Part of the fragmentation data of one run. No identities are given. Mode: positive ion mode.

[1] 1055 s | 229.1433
• (211.140; 999)
• (147.039; 484)
• (129.100; 382)
• (193.123; 121)
• (111.088; 74)
• (83.092; 53)
• (197.154; 41)
• (141.093; 37)
• (183.104; 27)
• (201.050; 24)
• (185.129; 21)

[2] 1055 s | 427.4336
• (395.690; 999)
• (339.698; 925)
• (357.434; 71)
• (413.412; 68)
• (338.811; 38)

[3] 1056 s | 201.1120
• (183.092; 999)
• (129.066; 990)
• (111.114; 298)
• (147.074; 67)
• (169.062; 65)
• (165.052; 26)
• (173.044; 24)
• (157.089; 21)

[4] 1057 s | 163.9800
• (131.973; 999)
• (133.982; 523)
• (117.999; 201)
• (119.012; 136)
• (120.054; 81)
• (135.096; 36)
• (136.161; 23)
• (133.100; 23)
• (104.120; 22)
• (145.983; 21)

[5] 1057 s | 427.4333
• (339.670; 999)
• (395.976; 550)
• (395.375; 511)
• (394.445; 97)
• (357.425; 71)
• (413.483; 69)

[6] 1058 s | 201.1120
• (183.087; 999)
• (129.061; 938)
• (111.061; 272)
• (147.029; 59)
• (168.979; 52)
• (101.128; 43)
• (165.101; 22)
• (157.017; 21)
• (173.152; 21)

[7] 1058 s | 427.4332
• (395.708; 999)
• (339.718; 926)
• (413.398; 65)
• (338.745; 33)

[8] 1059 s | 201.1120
• (183.101; 999)
• (129.085; 985)
• (111.102; 295)
• (147.046; 68)
• (169.106; 63)
• (101.119; 42)
• (173.098; 27)
• (155.128; 22)
• (165.153; 22)
• (157.074; 22)

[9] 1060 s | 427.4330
• (395.703; 999)
• (339.771; 927)
• (413.417; 72)
• (338.865; 45)

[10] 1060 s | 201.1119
• (183.063; 999)
• (129.047; 922)
• (111.083; 284)
• (147.079; 67)
• (168.972; 61)
• (101.079; 27)
• (173.125; 22)
• (153.019; 21)

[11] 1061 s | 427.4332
• (395.699; 999)
• (339.968; 500)
• (339.364; 458)
• (357.426; 68)
• (413.405; 66)

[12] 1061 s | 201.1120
• (183.127; 999)
• (129.133; 966)
• (111.146; 289)
• (169.033; 73)
• (147.046; 65)
• (165.138; 24)
• (153.126; 22)

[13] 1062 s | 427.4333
• (396.119; 999)
• (340.109; 941)
• (412.852; 26)

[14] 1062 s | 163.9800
• (131.969; 999)
• (133.972; 506)
• (117.966; 187)
• (118.964; 160)
• (120.016; 94)
• (146.057; 36)
• (136.036; 30)
• (135.064; 30)
• (132.948; 24)
• (121.139; 21)

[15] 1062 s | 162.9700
• (119.016; 999)
• (135.049; 158)
• (130.999; 138)
• (117.042; 71)
• (144.997; 51)
• (118.073; 28)
• (121.076; 25)

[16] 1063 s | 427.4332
• (340.051; 999)
• (339.420; 972)
• (396.139; 676)
• (413.425; 149)

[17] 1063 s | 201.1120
• (129.078; 999)
• (183.093; 993)
• (111.055; 267)
• (147.095; 74)
• (168.993; 74)
• (101.106; 40)
• (153.153; 23)
• (155.140; 22)

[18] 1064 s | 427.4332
• (395.755; 999)
• (339.763; 933)
• (413.429; 66)
• (338.862; 45)

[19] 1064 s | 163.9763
• (131.938; 999)
• (133.946; 520)
• (119.002; 241)
• (117.990; 189)
• (119.989; 128)
• (145.979; 41)
• (135.050; 38)
• (136.105; 32)
• (121.098; 29)
• (132.932; 24)
• (104.085; 22)
• (144.960; 21)
• (150.038; 20)

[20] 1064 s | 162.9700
• (119.028; 999)
• (135.046; 139)
• (130.973; 129)
• (117.021; 59)
• (145.011; 52)
• (118.047; 28)
• (121.069; 21)

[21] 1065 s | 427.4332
• (339.700; 999)
• (395.253; 645)
• (395.969; 566)
• (413.353; 68)
• (357.404; 68)
• (338.807; 40)

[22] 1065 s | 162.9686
• (119.016; 999)
• (135.062; 139)
• (131.007; 136)
• (116.994; 64)
• (144.972; 52)
• (121.099; 30)
• (118.056; 25)

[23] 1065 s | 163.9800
• (131.959; 999)
• (133.980; 554)
• (118.990; 266)
• (117.997; 203)
• (119.999; 147)
• (146.049; 41)
• (135.049; 40)
• (136.018; 25)
• (133.007; 22)
• (121.130; 20)

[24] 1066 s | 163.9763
• (131.959; 999)
• (133.979; 511)
• (118.997; 273)
• (117.996; 248)
• (120.034; 176)
• (146.085; 68)
• (135.054; 43)
• (136.134; 33)
• (114.046; 23)

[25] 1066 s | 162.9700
• (118.996; 999)
• (135.082; 146)
• (131.029; 128)
• (117.040; 63)
• (144.976; 54)
• (118.097; 29)

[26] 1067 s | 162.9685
• (119.000; 999)
• (135.022; 136)
• (131.017; 110)
• (117.013; 60)
• (145.000; 52)
• (121.106; 28)
• (118.060; 25)

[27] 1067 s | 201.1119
• (129.076; 999)
• (183.099; 980)
• (111.090; 293)
• (169.043; 71)
• (147.063; 65)
• (101.127; 41)
• (153.160; 21)
• (165.155; 21)

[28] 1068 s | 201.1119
• (183.107; 999)
• (129.069; 955)
• (111.064; 302)
• (168.980; 83)
• (147.080; 80)
• (101.087; 33)
• (153.127; 23)
• (165.141; 23)
• (173.090; 22)

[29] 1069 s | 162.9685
• (119.010; 999)
• (135.054; 129)
• (131.000; 110)
• (117.015; 64)
• (144.997; 51)
• (118.129; 25)
• (121.076; 24)

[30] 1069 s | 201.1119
• (183.082; 999)
• (129.064; 938)
• (111.087; 280)
• (169.027; 79)
• (147.021; 68)
• (101.066; 40)
• (153.102; 22)

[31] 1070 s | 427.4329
• (395.351; 999)
• (339.963; 655)
• (339.357; 602)
• (396.057; 454)
• (413.395; 85)
• (357.434; 82)

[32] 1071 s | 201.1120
• (183.136; 999)
• (129.078; 954)
• (111.111; 307)
• (168.984; 75)
• (147.086; 67)
• (101.123; 42)
• (173.145; 22)

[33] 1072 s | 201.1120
• (183.090; 999)
• (129.083; 942)
• (111.083; 282)
• (147.073; 64)
• (168.983; 57)
• (101.103; 46)
• (165.057; 24)

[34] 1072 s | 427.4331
• (395.699; 999)
• (339.712; 959)
• (413.371; 64)

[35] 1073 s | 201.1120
• (183.134; 999)
• (129.120; 988)
• (111.124; 285)
• (147.116; 81)
• (169.047; 77)
• (101.117; 52)
• (165.138; 29)
• (157.189; 24)
• (173.133; 20)

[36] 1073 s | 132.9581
• (88.993; 999)
• (114.993; 110)
• (105.056; 107)
• (87.057; 94)
• (101.019; 84)
• (86.115; 62)
• (88.061; 52)
• (103.096; 25)

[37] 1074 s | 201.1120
• (183.083; 999)
• (129.104; 914)
• (111.108; 275)
• (168.997; 72)
• (147.060; 63)
• (173.193; 20)

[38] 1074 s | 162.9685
• (118.988; 999)
• (135.044; 127)
• (131.011; 106)
• (117.030; 68)
• (144.999; 60)
• (118.081; 34)
• (121.067; 33)

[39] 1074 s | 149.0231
• (121.027; 999)
• (105.034; 386)
• (117.022; 344)
• (131.102; 163)
• (118.996; 115)
• (107.092; 108)
• (118.096; 27)
• (120.052; 26)

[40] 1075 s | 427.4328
• (339.667; 999)
• (395.710; 985)
• (394.820; 179)
• (413.374; 68)
• (357.408; 63)

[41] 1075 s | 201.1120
• (129.058; 999)
• (183.079; 969)
• (111.103; 290)
• (147.030; 63)
• (169.002; 60)
• (165.118; 31)
• (101.057; 31)

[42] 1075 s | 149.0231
• (121.035; 999)
• (105.043; 379)
• (117.026; 315)
• (131.049; 141)
• (119.001; 108)
• (107.105; 101)
• (135.041; 20)

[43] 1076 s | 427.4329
• (339.717; 999)
• (395.440; 835)
• (396.117; 321)
• (413.447; 66)
• (357.438; 58)

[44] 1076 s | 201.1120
• (183.081; 999)
• (129.042; 959)
• (111.057; 312)
• (147.053; 74)
• (168.992; 66)
• (101.079; 36)
• (165.141; 35)

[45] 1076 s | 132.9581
• (88.987; 999)
• (105.089; 124)
• (115.009; 121)
• (88.087; 65)
• (101.006; 60)
• (91.105; 43)
• (103.058; 21)

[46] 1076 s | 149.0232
• (121.035; 999)
• (105.038; 335)
• (117.018; 291)
• (131.039; 145)
• (119.016; 101)
• (107.124; 96)

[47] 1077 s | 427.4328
• (395.702; 999)
• (340.048; 493)
• (413.498; 63)

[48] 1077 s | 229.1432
• (211.108; 999)
• (147.044; 535)
• (129.055; 400)
• (193.077; 118)
• (111.072; 75)
• (83.112; 63)
• (183.082; 36)
• (141.158; 32)
• (187.127; 30)
• (117.040; 26)
• (101.081; 24)
• (169.188; 20)
• (201.133; 20)

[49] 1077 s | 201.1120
• (183.106; 999)
• (129.091; 926)
• (111.117; 253)
• (169.105; 78)
• (147.112; 70)
• (101.117; 41)
• (165.147; 23)
• (153.153; 20)

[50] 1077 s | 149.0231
• (121.056; 999)
• (105.020; 406)
• (116.990; 287)
• (130.997; 179)
• (119.052; 120)
• (93.047; 75)
• (120.036; 29)
• (117.963; 28)

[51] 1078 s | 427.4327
• (395.711; 999)
• (339.740; 930)
• (413.373; 61)
• (338.756; 31)

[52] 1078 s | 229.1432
• (211.091; 999)
• (147.068; 508)
• (129.094; 429)
• (193.091; 118)
• (111.083; 82)
• (83.103; 54)
• (183.064; 43)
• (141.151; 40)
• (211.758; 39)
• (185.083; 22)
• (187.175; 21)
• (197.146; 20)

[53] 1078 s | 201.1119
• (183.074; 999)
• (129.057; 935)
• (111.058; 298)
• (147.042; 78)
• (168.996; 69)
• (101.083; 37)
• (165.101; 26)

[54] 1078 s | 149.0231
• (121.054; 999)
• (105.040; 426)
• (117.000; 289)
• (131.024; 150)
• (119.003; 108)
• (107.081; 87)
• (93.086; 65)
• (118.022; 23)
• (120.019; 21)

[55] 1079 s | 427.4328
• (339.716; 999)
• (396.182; 277)
• (413.441; 65)

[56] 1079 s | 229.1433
• (211.137; 999)
• (147.079; 487)
• (129.095; 395)
• (193.155; 123)
• (111.106; 72)
• (141.073; 45)
• (183.076; 32)

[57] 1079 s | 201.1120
• (183.101; 999)
• (129.111; 979)
• (111.119; 316)
• (147.083; 72)
• (169.052; 55)
• (101.126; 37)
• (165.146; 24)
• (153.164; 23)

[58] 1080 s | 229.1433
• (211.172; 999)
• (147.080; 416)
• (129.075; 352)
• (193.165; 119)
• (111.112; 66)
• (83.107; 50)
• (141.148; 41)
• (183.077; 24)

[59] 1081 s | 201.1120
• (183.097; 999)
• (129.088; 961)
• (111.077; 293)
• (147.069; 64)
• (169.002; 59)
• (101.085; 41)
• (153.048; 22)

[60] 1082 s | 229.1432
• (211.127; 999)
• (147.078; 502)
• (129.087; 390)
• (193.077; 118)
• (111.079; 81)
• (83.087; 51)
• (141.111; 41)
• (101.107; 32)
• (183.025; 28)

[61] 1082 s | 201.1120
• (183.102; 999)
• (129.082; 949)
• (111.094; 276)
• (147.060; 60)
• (169.010; 50)
• (101.105; 34)
• (153.197; 25)
• (165.147; 25)
• (173.131; 21)

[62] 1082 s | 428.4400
• (396.439; 999)
• (340.414; 441)
• (414.310; 63)
• (358.426; 37)

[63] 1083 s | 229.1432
• (211.151; 999)
• (147.058; 439)
• (129.078; 371)
• (193.091; 107)
• (111.102; 65)
• (141.169; 41)
• (183.063; 37)
• (187.089; 25)
• (101.106; 25)
• (201.050; 21)

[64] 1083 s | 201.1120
• (129.077; 999)
• (183.103; 983)
• (111.074; 298)
• (147.019; 74)
• (169.025; 54)
• (101.092; 46)
• (153.137; 31)
• (173.104; 27)
• (165.080; 21)

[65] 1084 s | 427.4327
• (339.697; 999)
• (395.437; 890)
• (396.097; 297)
• (413.402; 60)
• (357.440; 54)

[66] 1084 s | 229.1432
• (211.134; 999)
• (147.083; 462)
• (129.066; 361)
• (193.152; 113)
• (111.094; 75)
• (83.113; 53)
• (141.150; 43)
• (183.075; 34)
• (187.131; 22)

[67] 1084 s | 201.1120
• (183.122; 999)
• (129.067; 941)
• (111.100; 288)
• (147.111; 73)
• (169.042; 40)
• (153.108; 23)
• (165.152; 21)

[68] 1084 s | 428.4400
• (396.463; 999)
• (414.387; 64)

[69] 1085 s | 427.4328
• (339.715; 999)
• (396.003; 596)
• (395.399; 457)
• (413.421; 75)

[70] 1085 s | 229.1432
• (211.125; 999)
• (147.039; 467)
• (129.092; 427)
• (193.122; 149)
• (111.070; 82)
• (141.107; 39)
• (101.123; 28)
• (182.971; 27)
• (201.223; 23)

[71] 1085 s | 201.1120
• (129.065; 999)
• (183.105; 991)
• (111.092; 270)
• (147.090; 72)
• (169.010; 50)
• (101.089; 39)
• (165.116; 22)

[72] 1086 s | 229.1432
• (211.095; 999)
• (147.061; 476)
• (129.044; 388)
• (193.080; 123)
• (111.080; 69)
• (83.079; 47)
• (141.159; 41)
• (183.085; 32)
• (187.105; 25)
• (212.030; 22)

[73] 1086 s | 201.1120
• (129.043; 999)
• (183.082; 984)
• (111.036; 304)
• (147.057; 69)
• (101.083; 35)
• (169.078; 33)
• (165.144; 27)

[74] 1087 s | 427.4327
• (396.002; 999)
• (395.401; 756)
• (340.116; 519)
• (413.408; 112)

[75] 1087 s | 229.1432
• (211.104; 999)
• (147.066; 492)
• (129.079; 370)
• (193.104; 109)
• (111.089; 73)
• (141.056; 58)
• (83.081; 48)
• (101.073; 39)
• (183.045; 25)

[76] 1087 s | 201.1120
• (129.072; 999)
• (183.092; 987)
• (111.083; 303)
• (147.083; 74)
• (169.012; 55)
• (101.088; 51)
• (165.131; 23)
• (153.109; 21)

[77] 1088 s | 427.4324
• (339.747; 999)
• (395.442; 884)
• (396.111; 341)
• (413.475; 59)
• (338.886; 39)

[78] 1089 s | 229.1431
• (211.158; 999)
• (147.070; 482)
• (129.072; 354)
• (193.111; 117)
• (83.111; 57)
• (141.103; 44)
• (117.062; 26)
• (187.136; 23)
• (182.970; 22)

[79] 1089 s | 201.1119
• (183.116; 999)
• (129.111; 997)
• (111.105; 295)
• (147.116; 80)
• (169.019; 41)
• (101.097; 38)
• (165.131; 31)

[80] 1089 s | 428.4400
• (396.442; 999)
• (339.420; 103)
• (414.416; 68)
• (358.397; 36)

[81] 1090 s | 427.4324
• (339.723; 999)
• (395.343; 631)
• (396.033; 524)
• (413.436; 62)

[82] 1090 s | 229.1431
• (211.096; 999)
• (147.023; 530)
• (129.052; 387)
• (193.048; 123)
• (111.146; 90)
• (83.118; 49)
• (141.182; 40)
• (183.051; 27)
• (187.222; 25)
• (117.087; 24)

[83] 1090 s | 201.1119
• (183.122; 999)
• (129.062; 985)
• (111.083; 292)
• (147.070; 68)
• (101.138; 44)
• (169.112; 35)
• (165.107; 29)
• (153.185; 21)

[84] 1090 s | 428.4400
• (396.466; 999)
• (340.426; 414)
• (395.535; 132)
• (339.488; 98)
• (414.420; 65)
• (358.389; 38)

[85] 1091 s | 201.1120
• (129.064; 999)
• (183.076; 972)
• (111.074; 292)
• (147.057; 75)
• (101.118; 34)
• (169.079; 30)
• (165.151; 21)

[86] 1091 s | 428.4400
• (395.898; 999)
• (414.322; 250)
• (358.432; 150)
• (394.772; 89)
• (357.394; 33)

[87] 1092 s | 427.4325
• (339.725; 999)
• (395.433; 868)
• (396.113; 327)
• (413.397; 64)
• (338.815; 30)

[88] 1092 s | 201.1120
• (183.088; 999)
• (129.065; 947)
• (111.101; 295)
• (147.078; 71)
• (169.005; 33)
• (165.144; 24)

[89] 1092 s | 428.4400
• (396.478; 999)
• (414.434; 68)

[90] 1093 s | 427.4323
• (395.685; 999)
• (339.711; 948)
• (413.448; 60)
• (357.439; 56)

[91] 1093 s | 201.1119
• (183.137; 999)
• (129.079; 932)
• (111.113; 266)
• (147.123; 64)
• (101.141; 39)
• (169.026; 33)
• (159.183; 27)

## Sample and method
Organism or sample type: Homo sapiens
Mass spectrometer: LTQ Orbitrap Velos (Thermo Scientific)
Sample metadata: material: maternal plasma
Data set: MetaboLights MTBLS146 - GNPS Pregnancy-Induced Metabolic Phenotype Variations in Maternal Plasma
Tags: Homo sapiens
